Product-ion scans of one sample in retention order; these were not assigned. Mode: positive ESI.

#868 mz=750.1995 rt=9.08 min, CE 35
261.7238:230 655.9819:692 732.8242:999

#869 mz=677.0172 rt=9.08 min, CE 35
631.6829:199 635.7762:999

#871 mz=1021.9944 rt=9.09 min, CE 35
604.9874:275 789.8896:118 798.4476:100 884.9149:72 890.1852:999 978.9890:964

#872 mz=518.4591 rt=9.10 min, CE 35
460.0284:219 468.3297:419 474.8093:317 477.0848:999 494.4882:488

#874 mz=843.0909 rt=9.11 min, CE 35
404.6599:254 783.6258:999

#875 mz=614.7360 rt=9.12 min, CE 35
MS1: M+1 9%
319.7213:999

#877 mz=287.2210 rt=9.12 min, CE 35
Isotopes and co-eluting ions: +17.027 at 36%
157.0426:124 199.1570:409 223.1013:252 231.1903:350 248.1363:211 250.8797:92 269.2552:464 271.1085:999

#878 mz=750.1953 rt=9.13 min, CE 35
251.7522:615 550.0744:768 713.7225:294 729.4897:999

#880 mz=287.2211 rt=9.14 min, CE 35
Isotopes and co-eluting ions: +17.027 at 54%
149.1953:117 158.8011:94 161.0349:27 173.0002:217 175.0548:425 197.8024:30 198.8959:222 207.1366:240 216.9814:65 222.8988:161 240.8496:74 269.1455:999

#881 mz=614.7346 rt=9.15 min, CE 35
498.3984:999 572.8324:728 578.7978:464 596.0777:205 603.3090:903 604.8536:623 607.9731:303

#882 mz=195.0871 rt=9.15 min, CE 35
89.0650:28 109.9037:18 121.1349:10 133.0397:69 135.0119:26 137.9352:999 138.8750:17 153.9415:66 177.0488:78

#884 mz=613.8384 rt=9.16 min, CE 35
268.9554:461 423.3009:248 534.6511:939 548.1102:266 550.9162:192 567.9406:782 570.3081:884 582.1280:371 586.5732:999 591.2858:616 595.2928:421

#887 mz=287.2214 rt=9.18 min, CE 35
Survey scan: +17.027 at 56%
131.1165:196 155.9326:45 161.1241:146 173.1394:262 198.8354:714 205.1772:135 207.2574:103 208.8041:146 213.2375:145 223.1491:44 227.2211:55 240.9367:222 243.1042:124 245.2027:159 246.1635:370 257.0179:166 264.8710:76 269.0294:999 269.7504:264

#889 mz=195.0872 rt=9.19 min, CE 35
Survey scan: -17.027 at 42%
83.0793:10 88.8663:15 109.9878:11 110.9743:39 132.9889:100 137.9482:999 150.9982:99 152.0392:16 153.8974:65 165.0766:20 167.0889:189 176.9955:148

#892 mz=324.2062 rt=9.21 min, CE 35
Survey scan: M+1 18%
212.1339:12 213.0719:27 268.1729:320 269.2056:999 307.0777:34 308.3633:10

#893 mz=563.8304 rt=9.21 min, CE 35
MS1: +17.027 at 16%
329.2245:624 430.6928:270 494.4949:999 504.4848:431 520.8264:287 543.1901:814 557.0451:436

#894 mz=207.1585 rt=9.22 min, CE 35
88.8689:96 97.0467:13 132.9800:440 144.9570:324 147.0890:51 149.1395:39 151.0121:999 161.0589:95 164.8208:24 166.0627:42 175.1042:22 177.2292:12 178.9738:57 188.9880:114

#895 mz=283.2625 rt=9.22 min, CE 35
85.0381:42 109.0397:84 123.1533:52 132.9935:74 135.1573:106 149.1519:64 164.9715:88 169.0540:61 170.8208:63 177.0558:117 201.0159:63 211.2537:56 213.0849:120 223.0713:150 224.0529:40 227.0854:40 241.0923:388 242.0010:347 247.2572:265 255.2599:78 262.7594:119 265.1475:999

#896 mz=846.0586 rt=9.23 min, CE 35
647.9734:999 756.2516:483

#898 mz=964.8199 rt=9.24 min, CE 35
708.0652:912 737.3294:999

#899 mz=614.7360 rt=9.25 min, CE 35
415.5018:649 568.9628:265 573.2020:889 574.1492:451 594.3018:840 596.7127:999

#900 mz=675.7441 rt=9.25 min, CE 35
257.1047:755 298.0759:151 340.2079:262 616.1458:999 650.6354:467

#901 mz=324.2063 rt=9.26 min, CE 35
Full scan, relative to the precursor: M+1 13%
213.1151:15 268.2282:157 269.2359:999 279.0106:22 280.2345:20 283.9530:36 289.3376:12

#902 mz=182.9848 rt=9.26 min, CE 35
139.0281:14 141.8363:999 159.8344:23

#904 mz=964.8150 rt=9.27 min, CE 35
330.8276:999 544.2814:602

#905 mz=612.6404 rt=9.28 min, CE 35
355.1899:703 530.5767:222 565.5347:72 571.6584:890 594.1400:348 595.1088:47 603.4611:999

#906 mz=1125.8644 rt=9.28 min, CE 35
1093.4629:999

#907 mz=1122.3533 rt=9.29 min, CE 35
525.9143:263 613.7169:64 654.9326:51 778.4458:193 779.1344:116 789.9971:206 878.0389:292 879.0000:91 890.2238:175 891.0342:55 908.9279:83 990.0170:999 991.1425:257 1108.6094:44

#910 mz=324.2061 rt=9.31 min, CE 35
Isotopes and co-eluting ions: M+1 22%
212.0841:32 268.1755:999 278.8464:11

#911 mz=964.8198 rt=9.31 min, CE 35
905.7319:999 942.6829:205

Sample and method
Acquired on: LTQ-FT (Thermo Fisher Scientific)
Run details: blank or medium control
Data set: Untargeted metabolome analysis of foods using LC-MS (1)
